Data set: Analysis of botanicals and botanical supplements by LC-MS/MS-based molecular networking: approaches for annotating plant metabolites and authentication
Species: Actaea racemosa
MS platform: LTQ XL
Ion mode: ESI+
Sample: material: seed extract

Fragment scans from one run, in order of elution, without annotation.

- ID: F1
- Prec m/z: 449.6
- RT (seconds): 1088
mass | int %
431.5 | 100
421.5 | 9
413.4 | 20
403.5 | 8
393.5 | 6
385.4 | 4
377.4 | 4
373.4 | 6
363.5 | 8
361.4 | 11
359.4 | 7
355.4 | 5
353.3 | 4
349.4 | 6
347.4 | 16
343.4 | 4
341.4 | 5
337.4 | 6
333.4 | 5
331.4 | 4
320.4 | 7
319.4 | 35
317.4 | 8
309.4 | 6
307.2 | 6
305.4 | 4
293.4 | 11
291.3 | 16
277.3 | 4
267.3 | 5
265.1 | 6
255.2 | 6
253.3 | 9
251.3 | 5
237.2 | 8
225.2 | 5
END

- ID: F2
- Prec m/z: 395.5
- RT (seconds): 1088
mass | int %
378.4 | 3
377.4 | 100
367.5 | 5
365.5 | 5
359.4 | 33
351.4 | 4
349.4 | 14
347.3 | 3
325.4 | 8
321.3 | 22
319.5 | 3
313.4 | 7
311.5 | 3
307.3 | 5
299.4 | 4
295.3 | 7
293.3 | 4
281.3 | 3
279.4 | 3
269.4 | 3
257.1 | 5
255.3 | 3
253.2 | 5
251.2 | 3
241.2 | 5
239.3 | 4
237.2 | 4
229.2 | 7
227.2 | 4
213.2 | 4
211.0 | 3
201.2 | 3
197.1 | 3
187.1 | 3
185.2 | 5
173.0 | 4
END

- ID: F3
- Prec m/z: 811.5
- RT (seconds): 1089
mass | int %
793.6 | 1
767.6 | 15
767.0 | 1
751.6 | 2
738.2 | 1
726.3 | 1
725.6 | 100
723.4 | 1
709.5 | 1
685.6 | 24
667.6 | 2
665.5 | 3
649.5 | 4
643.7 | 3
627.7 | 3
607.6 | 3
567.7 | 3
END

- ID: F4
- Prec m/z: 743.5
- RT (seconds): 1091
mass | int %
725.7 | 28
699.6 | 100
683.7 | 22
681.7 | 16
657.6 | 4
641.7 | 1
639.5 | 12
621.5 | 5
525.5 | 41
507.5 | 6
END

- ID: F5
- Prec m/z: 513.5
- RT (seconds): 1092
mass | int %
495.5 | 81
485.3 | 2
477.5 | 14
467.8 | 2
454.5 | 2
453.5 | 96
451.4 | 1
439.9 | 3
435.5 | 100
421.4 | 1
417.5 | 23
407.5 | 4
399.4 | 16
397.3 | 3
395.9 | 2
395.2 | 5
389.4 | 3
381.5 | 17
379.6 | 3
379.0 | 2
377.4 | 2
375.3 | 3
369.5 | 1
363.4 | 4
361.6 | 2
355.3 | 4
351.5 | 2
333.4 | 2
309.3 | 2
293.4 | 2
285.1 | 3
268.1 | 17
257.1 | 2
217.2 | 1
197.1 | 2
177.0 | 2
END

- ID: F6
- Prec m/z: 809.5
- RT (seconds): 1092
mass | int %
791.7 | 1
765.5 | 30
749.5 | 3
743.4 | 2
723.5 | 100
707.5 | 1
705.5 | 6
683.6 | 23
663.6 | 7
641.5 | 4
623.7 | 4
END

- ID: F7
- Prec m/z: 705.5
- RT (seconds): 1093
mass | int %
687.7 | 100
685.6 | 2
683.3 | 1
669.5 | 9
665.9 | 1
661.7 | 7
651.5 | 1
647.5 | 3
645.6 | 6
645.0 | 3
627.6 | 1
625.5 | 1
623.7 | 2
587.4 | 2
575.4 | 1
547.3 | 1
487.6 | 18
469.5 | 27
453.6 | 1
451.4 | 42
437.4 | 1
433.5 | 3
425.3 | 2
415.5 | 3
397.3 | 3
379.3 | 2
365.7 | 1
335.2 | 3
291.4 | 1
219.0 | 2
END

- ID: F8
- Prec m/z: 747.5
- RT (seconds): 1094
mass | int %
729.5 | 100
727.6 | 3
703.7 | 44
702.9 | 5
701.7 | 2
689.6 | 3
687.7 | 31
687.1 | 8
685.6 | 22
684.5 | 2
677.1 | 2
669.6 | 11
661.7 | 4
651.6 | 5
645.6 | 1
643.7 | 7
627.4 | 2
625.6 | 3
615.5 | 2
529.5 | 7
528.4 | 4
527.6 | 1
511.5 | 9
510.8 | 2
509.6 | 1
493.5 | 6
492.5 | 2
469.5 | 2
451.5 | 10
439.8 | 1
435.4 | 1
433.5 | 6
415.5 | 3
397.5 | 1
385.5 | 1
375.3 | 1
END

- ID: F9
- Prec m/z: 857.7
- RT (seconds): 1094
mass | int %
839.6 | 2
813.6 | 100
797.7 | 4
771.6 | 10
769.7 | 66
753.7 | 9
727.6 | 7
709.6 | 21
649.6 | 2
639.6 | 1
595.6 | 1
553.5 | 5
535.6 | 5
345.3 | 1
301.2 | 3
END

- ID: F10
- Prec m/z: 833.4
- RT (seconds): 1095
mass | int %
833.7 | 2
818.8 | 2
815.7 | 48
814.7 | 6
797.7 | 2
794.9 | 1
790.7 | 50
789.6 | 100
788.6 | 33
787.6 | 22
779.7 | 3
773.7 | 13
772.6 | 4
771.7 | 19
770.5 | 3
765.5 | 3
757.8 | 2
747.5 | 2
746.6 | 5
745.7 | 14
744.7 | 3
729.9 | 4
729.3 | 2
728.6 | 7
727.6 | 6
711.7 | 4
709.6 | 4
685.7 | 2
665.7 | 2
579.5 | 3
555.4 | 1
529.7 | 6
511.4 | 7
451.5 | 3
433.3 | 2
397.5 | 1
END

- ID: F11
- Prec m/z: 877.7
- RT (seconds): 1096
mass | int %
859.6 | 5
834.7 | 1
833.6 | 100
831.7 | 4
817.5 | 16
815.6 | 2
809.5 | 7
799.6 | 2
791.6 | 6
790.7 | 2
789.5 | 73
787.7 | 6
781.5 | 3
773.7 | 19
772.8 | 3
771.6 | 2
747.6 | 5
745.7 | 1
729.6 | 29
728.7 | 7
727.6 | 4
723.6 | 1
687.8 | 1
669.6 | 5
668.7 | 2
573.7 | 5
572.5 | 2
571.6 | 2
555.5 | 4
554.7 | 5
553.5 | 2
513.7 | 2
512.5 | 1
495.6 | 2
494.5 | 1
493.6 | 1
END

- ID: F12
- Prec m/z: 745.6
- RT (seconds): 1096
mass | int %
727.6 | 100
709.5 | 1
701.7 | 76
687.8 | 1
685.6 | 69
684.4 | 2
683.6 | 33
667.7 | 6
659.5 | 3
641.7 | 12
627.6 | 4
623.7 | 2
613.7 | 5
527.5 | 19
509.5 | 16
491.7 | 11
467.5 | 1
449.6 | 1
END

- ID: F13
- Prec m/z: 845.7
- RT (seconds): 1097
mass | int %
827.6 | 56
801.6 | 45
785.6 | 11
783.6 | 25
767.5 | 2
759.6 | 1
741.7 | 17
723.6 | 4
681.6 | 2
627.5 | 100
609.6 | 29
594.6 | 1
567.6 | 4
549.6 | 1
END

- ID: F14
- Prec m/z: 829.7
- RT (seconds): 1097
mass | int %
811.6 | 13
785.7 | 100
769.6 | 5
767.6 | 12
743.6 | 4
741.6 | 40
727.5 | 1
725.5 | 6
723.6 | 6
711.6 | 1
707.7 | 1
703.7 | 2
701.8 | 1
699.6 | 6
683.5 | 1
681.6 | 12
621.6 | 2
611.4 | 9
609.7 | 3
593.5 | 2
569.5 | 1
567.5 | 1
551.6 | 1
525.5 | 75
507.5 | 14
END

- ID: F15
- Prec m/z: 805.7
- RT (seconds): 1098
mass | int %
787.6 | 79
769.6 | 7
761.6 | 100
745.7 | 1
743.6 | 58
725.7 | 9
719.6 | 1
701.6 | 4
683.6 | 3
587.6 | 3
569.5 | 5
551.5 | 3
END

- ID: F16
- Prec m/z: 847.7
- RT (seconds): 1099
mass | int %
847.7 | 1
830.7 | 2
829.6 | 100
819.6 | 2
803.6 | 96
801.6 | 1
795.7 | 1
787.7 | 77
785.6 | 56
783.7 | 1
769.6 | 11
761.7 | 1
759.7 | 1
743.6 | 48
725.6 | 13
701.6 | 2
683.7 | 4
629.6 | 33
628.6 | 11
627.7 | 8
611.6 | 11
610.6 | 4
609.6 | 2
596.7 | 1
569.4 | 5
551.5 | 2
550.7 | 1
END

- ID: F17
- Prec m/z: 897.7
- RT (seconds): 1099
mass | int %
879.6 | 2
878.0 | 2
876.5 | 1
875.6 | 10
853.5 | 53
839.4 | 1
831.8 | 2
811.5 | 12
809.5 | 7
791.3 | 1
787.7 | 1
781.5 | 3
767.6 | 42
749.5 | 5
727.7 | 42
727.1 | 3
725.4 | 3
709.6 | 11
707.6 | 12
703.6 | 1
691.3 | 2
685.6 | 100
677.5 | 5
669.5 | 13
667.6 | 15
665.5 | 2
649.4 | 4
643.6 | 3
635.4 | 14
627.5 | 46
625.8 | 3
613.5 | 2
595.4 | 2
585.6 | 1
553.5 | 5
509.5 | 2
END

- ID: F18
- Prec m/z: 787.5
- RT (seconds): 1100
mass | int %
769.6 | 11
768.7 | 1
743.7 | 47
742.6 | 3
727.6 | 100
725.6 | 6
709.6 | 7
701.6 | 2
683.6 | 30
683.0 | 4
665.5 | 1
641.5 | 2
623.7 | 6
569.5 | 15
551.7 | 4
509.5 | 7
491.5 | 3
431.5 | 1
413.6 | 1
END

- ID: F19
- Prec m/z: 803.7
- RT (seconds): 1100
mass | int %
785.7 | 100
767.6 | 4
759.6 | 81
756.9 | 1
743.6 | 51
741.7 | 44
725.6 | 4
723.6 | 8
717.6 | 1
699.6 | 11
685.7 | 5
681.6 | 8
673.6 | 1
671.8 | 1
627.7 | 1
625.6 | 6
585.6 | 42
567.5 | 20
549.5 | 2
525.6 | 3
END

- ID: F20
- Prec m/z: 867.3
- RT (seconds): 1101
mass | int %
849.6 | 2
838.8 | 1
823.6 | 30
815.4 | 2
809.3 | 8
807.6 | 9
806.6 | 3
806.0 | 1
782.2 | 1
781.5 | 100
765.5 | 1
763.7 | 1
741.6 | 38
739.6 | 1
734.6 | 2
721.6 | 7
707.4 | 1
703.6 | 1
699.5 | 9
683.5 | 9
681.6 | 13
669.8 | 1
649.6 | 4
641.7 | 2
639.4 | 3
625.5 | 1
561.1 | 1
END

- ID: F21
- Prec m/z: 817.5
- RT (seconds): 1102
mass | int %
817.8 | 3
802.1 | 10
799.9 | 39
799.1 | 13
795.0 | 3
794.1 | 4
773.7 | 60
765.2 | 3
759.8 | 6
758.7 | 4
757.5 | 100
755.7 | 9
745.7 | 2
739.6 | 10
731.5 | 7
729.5 | 12
713.9 | 8
711.6 | 3
702.1 | 3
695.7 | 3
669.5 | 6
653.5 | 4
569.7 | 7
551.6 | 6
545.8 | 3
513.6 | 22
495.1 | 4
477.6 | 4
453.4 | 5
435.4 | 25
417.6 | 9
399.6 | 3
379.4 | 4
365.2 | 3
345.2 | 3
305.4 | 3
END

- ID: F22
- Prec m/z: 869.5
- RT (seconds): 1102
mass | int %
864.4 | 1
857.3 | 2
855.0 | 1
851.4 | 1
850.1 | 2
847.6 | 1
825.5 | 25
818.2 | 2
817.4 | 2
811.4 | 3
809.6 | 12
804.4 | 1
797.6 | 1
788.3 | 1
783.5 | 100
781.4 | 6
767.2 | 2
765.5 | 3
751.5 | 2
743.7 | 24
743.0 | 9
741.4 | 2
739.5 | 1
723.2 | 2
703.6 | 1
701.6 | 3
693.6 | 4
685.6 | 10
683.6 | 8
667.6 | 1
651.5 | 1
627.6 | 3
625.4 | 1
585.4 | 1
565.5 | 1
END

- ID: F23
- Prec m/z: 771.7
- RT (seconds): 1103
mass | int %
753.6 | 6
727.6 | 100
711.5 | 13
709.7 | 2
685.6 | 4
683.6 | 1
667.6 | 32
649.5 | 1
625.7 | 1
607.5 | 3
553.5 | 46
535.6 | 2
493.5 | 8
475.6 | 1
449.6 | 1
END

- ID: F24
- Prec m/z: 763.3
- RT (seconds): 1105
mass | int %
763.0 | 11
748.8 | 23
747.2 | 8
745.6 | 38
744.6 | 40
742.7 | 7
729.0 | 18
719.7 | 100
718.7 | 29
705.6 | 7
705.0 | 6
703.6 | 72
702.8 | 42
695.2 | 10
687.8 | 10
685.7 | 6
684.8 | 6
681.6 | 84
677.7 | 58
637.5 | 40
631.6 | 11
621.7 | 17
545.6 | 7
527.4 | 17
526.5 | 6
519.6 | 35
496.6 | 7
491.8 | 6
485.5 | 12
467.3 | 12
436.5 | 8
431.5 | 9
421.3 | 11
301.2 | 11
283.4 | 11
282.2 | 7
END

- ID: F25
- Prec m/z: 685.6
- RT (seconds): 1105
mass | int %
685.7 | 2
667.6 | 6
641.6 | 39
625.6 | 100
623.5 | 2
607.6 | 1
571.5 | 2
553.6 | 1
527.7 | 3
467.5 | 4
453.7 | 2
449.4 | 15
431.5 | 3
395.4 | 1
336.2 | 1
223.5 | 1
END

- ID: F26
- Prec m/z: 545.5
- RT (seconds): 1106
mass | int %
527.5 | 100
517.0 | 2
509.4 | 9
501.3 | 2
499.4 | 2
485.4 | 30
483.4 | 4
467.4 | 46
449.5 | 20
439.4 | 6
431.4 | 18
427.4 | 2
421.5 | 7
413.2 | 15
411.4 | 6
405.3 | 3
403.5 | 4
395.3 | 4
393.4 | 4
385.3 | 3
383.5 | 1
377.5 | 3
369.4 | 2
367.4 | 2
349.4 | 3
333.5 | 2
325.3 | 2
301.3 | 7
283.4 | 18
273.2 | 3
265.3 | 5
261.3 | 5
259.2 | 5
255.3 | 4
241.4 | 4
227.1 | 2
END

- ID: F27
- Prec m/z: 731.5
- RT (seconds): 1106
mass | int %
713.6 | 25
687.7 | 38
673.7 | 2
671.5 | 100
669.6 | 2
655.1 | 2
653.6 | 11
645.7 | 3
635.7 | 2
627.7 | 9
599.5 | 2
513.4 | 10
511.2 | 1
495.4 | 11
485.9 | 2
477.5 | 8
453.5 | 5
435.4 | 26
417.5 | 17
416.8 | 4
407.5 | 2
399.4 | 2
393.3 | 2
389.7 | 2
381.6 | 2
379.7 | 2
375.4 | 3
361.4 | 2
337.5 | 2
333.4 | 1
325.3 | 1
292.3 | 1
259.2 | 2
243.1 | 2
241.3 | 2
219.1 | 2
END

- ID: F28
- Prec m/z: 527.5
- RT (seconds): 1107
mass | int %
509.4 | 100
499.5 | 10
491.6 | 7
485.6 | 11
483.3 | 11
481.5 | 4
467.4 | 99
449.4 | 65
439.4 | 21
431.4 | 14
421.4 | 16
413.4 | 13
411.3 | 19
407.3 | 4
405.5 | 2
403.5 | 7
395.4 | 16
393.3 | 6
377.4 | 5
367.3 | 3
349.5 | 4
339.2 | 5
333.4 | 3
325.3 | 3
319.3 | 3
301.2 | 4
283.3 | 22
281.2 | 3
265.3 | 11
261.2 | 3
259.2 | 12
255.3 | 9
241.2 | 10
239.1 | 3
227.2 | 3
185.1 | 3
END

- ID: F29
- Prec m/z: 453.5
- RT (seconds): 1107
mass | int %
435.5 | 100
425.5 | 8
423.6 | 5
417.5 | 21
407.4 | 6
399.4 | 5
393.4 | 4
383.4 | 5
381.4 | 20
365.3 | 15
363.6 | 12
361.4 | 5
351.4 | 5
347.4 | 10
345.4 | 5
339.3 | 5
337.4 | 25
333.5 | 4
323.5 | 4
295.3 | 5
291.3 | 4
279.2 | 4
271.3 | 14
269.4 | 4
253.2 | 11
251.3 | 4
249.2 | 4
237.4 | 4
235.1 | 4
201.3 | 4
197.1 | 4
183.0 | 5
171.1 | 4
169.1 | 4
159.2 | 4
149.0 | 4
END

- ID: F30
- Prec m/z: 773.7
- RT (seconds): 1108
mass | int %
773.8 | 1
755.7 | 21
729.6 | 100
727.5 | 2
713.6 | 14
711.7 | 3
687.6 | 5
685.6 | 3
669.6 | 23
668.6 | 3
667.6 | 1
655.5 | 2
651.7 | 3
609.7 | 2
555.6 | 15
554.6 | 5
553.5 | 5
537.5 | 3
495.6 | 4
494.5 | 1
493.6 | 1
477.6 | 1
451.4 | 2
END

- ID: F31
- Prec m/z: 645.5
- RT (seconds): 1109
mass | int %
645.6 | 2
627.6 | 21
602.0 | 6
587.5 | 5
585.6 | 100
573.7 | 4
567.7 | 18
567.0 | 2
545.7 | 4
531.4 | 9
521.5 | 3
520.6 | 16
513.7 | 10
513.1 | 8
495.6 | 12
477.6 | 2
453.5 | 32
435.5 | 37
434.9 | 3
417.4 | 26
399.4 | 9
397.5 | 3
393.4 | 3
389.4 | 3
381.3 | 3
361.6 | 2
349.5 | 3
321.6 | 2
311.3 | 5
299.5 | 2
295.2 | 2
269.3 | 2
241.4 | 6
237.4 | 3
213.5 | 4
199.1 | 2
END

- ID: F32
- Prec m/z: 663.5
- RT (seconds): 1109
mass | int %
645.4 | 65
627.7 | 5
619.7 | 4
605.6 | 12
603.5 | 100
585.5 | 98
567.5 | 23
549.6 | 45
531.6 | 16
519.4 | 5
513.5 | 17
495.5 | 12
479.3 | 4
477.6 | 3
453.5 | 36
435.4 | 51
417.3 | 33
403.2 | 5
399.5 | 8
397.4 | 5
385.6 | 3
381.3 | 17
379.2 | 9
377.6 | 3
363.3 | 19
355.3 | 7
345.5 | 4
311.3 | 3
289.2 | 25
281.3 | 4
271.3 | 8
269.3 | 4
253.2 | 29
251.3 | 4
243.5 | 3
231.2 | 8
END

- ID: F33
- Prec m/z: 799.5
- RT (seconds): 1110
mass | int %
781.6 | 1
777.0 | 1
755.7 | 13
739.5 | 100
713.7 | 2
695.6 | 70
653.6 | 4
635.6 | 7
551.5 | 2
533.6 | 3
491.6 | 3
473.5 | 2
END

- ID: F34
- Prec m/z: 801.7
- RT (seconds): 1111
mass | int %
792.0 | 1
789.8 | 2
786.0 | 2
783.5 | 32
779.5 | 3
757.6 | 100
743.6 | 6
742.6 | 2
741.6 | 73
739.7 | 10
731.4 | 3
727.8 | 2
723.8 | 3
716.6 | 2
715.5 | 10
713.6 | 2
697.7 | 52
696.6 | 6
695.7 | 6
685.7 | 29
683.7 | 5
679.4 | 2
673.7 | 2
671.6 | 2
655.4 | 7
653.8 | 4
637.7 | 12
625.7 | 3
623.6 | 1
583.6 | 18
565.8 | 4
551.6 | 3
547.5 | 2
535.6 | 4
523.6 | 3
475.6 | 2
END

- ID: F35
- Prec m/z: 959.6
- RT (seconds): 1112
mass | int %
959.9 | 2
941.6 | 13
940.9 | 1
937.2 | 1
923.3 | 2
915.6 | 100
899.6 | 8
897.6 | 7
881.6 | 4
873.7 | 9
871.6 | 54
856.1 | 1
855.5 | 12
853.7 | 4
841.7 | 1
837.5 | 3
829.7 | 6
827.6 | 35
811.6 | 10
785.6 | 3
767.6 | 27
725.6 | 6
709.7 | 2
707.7 | 6
689.7 | 1
665.6 | 2
569.6 | 56
551.5 | 5
509.5 | 12
491.3 | 1
END

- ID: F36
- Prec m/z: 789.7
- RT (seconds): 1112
mass | int %
771.7 | 41
746.5 | 1
745.6 | 100
729.7 | 7
727.6 | 30
711.5 | 2
703.6 | 4
687.7 | 1
685.6 | 9
667.7 | 2
571.7 | 5
571.1 | 2
553.7 | 3
END

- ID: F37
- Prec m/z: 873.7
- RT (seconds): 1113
mass | int %
855.7 | 52
837.5 | 17
829.6 | 100
815.2 | 2
813.7 | 68
813.0 | 6
811.6 | 30
805.7 | 3
797.5 | 9
795.6 | 17
793.7 | 5
787.6 | 29
786.4 | 3
785.7 | 64
777.8 | 3
769.7 | 21
769.1 | 4
767.7 | 11
759.6 | 2
755.6 | 4
753.0 | 2
751.7 | 5
743.6 | 7
741.6 | 2
725.7 | 27
707.6 | 8
683.7 | 2
665.5 | 7
569.5 | 85
568.8 | 7
551.6 | 16
536.4 | 2
509.6 | 6
491.5 | 5
473.6 | 2
451.4 | 3
END

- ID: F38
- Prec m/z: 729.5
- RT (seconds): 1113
mass | int %
711.6 | 55
700.3 | 2
690.1 | 1
685.6 | 100
671.7 | 2
669.6 | 48
667.7 | 3
651.6 | 15
643.5 | 5
625.8 | 25
625.0 | 7
615.5 | 2
613.1 | 1
607.7 | 1
595.6 | 4
569.5 | 1
511.6 | 13
493.5 | 23
475.5 | 8
451.5 | 11
433.5 | 12
415.4 | 5
397.4 | 2
287.3 | 1
223.1 | 1
219.1 | 1
END

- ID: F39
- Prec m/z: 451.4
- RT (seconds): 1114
mass | int %
433.4 | 100
423.7 | 5
415.5 | 19
407.6 | 3
405.4 | 6
395.3 | 3
394.6 | 3
393.3 | 3
391.6 | 3
382.9 | 4
381.4 | 5
379.3 | 7
377.3 | 6
363.4 | 5
361.4 | 10
359.4 | 3
349.3 | 7
343.4 | 3
337.4 | 3
335.3 | 7
333.4 | 5
331.5 | 3
323.4 | 3
321.2 | 36
317.2 | 3
311.4 | 3
309.4 | 5
307.3 | 3
293.3 | 6
291.4 | 3
265.2 | 4
255.2 | 4
253.2 | 4
251.3 | 5
225.2 | 3
185.2 | 2
END

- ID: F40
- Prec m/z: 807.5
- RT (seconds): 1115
mass | int %
796.9 | 1
789.7 | 46
787.3 | 2
785.3 | 1
771.5 | 2
763.5 | 84
761.7 | 4
749.7 | 1
747.5 | 9
745.6 | 34
743.6 | 3
729.6 | 1
727.7 | 3
721.5 | 100
703.7 | 6
703.0 | 1
685.7 | 3
683.7 | 2
681.7 | 9
661.5 | 9
631.3 | 1
621.6 | 4
603.5 | 2
END
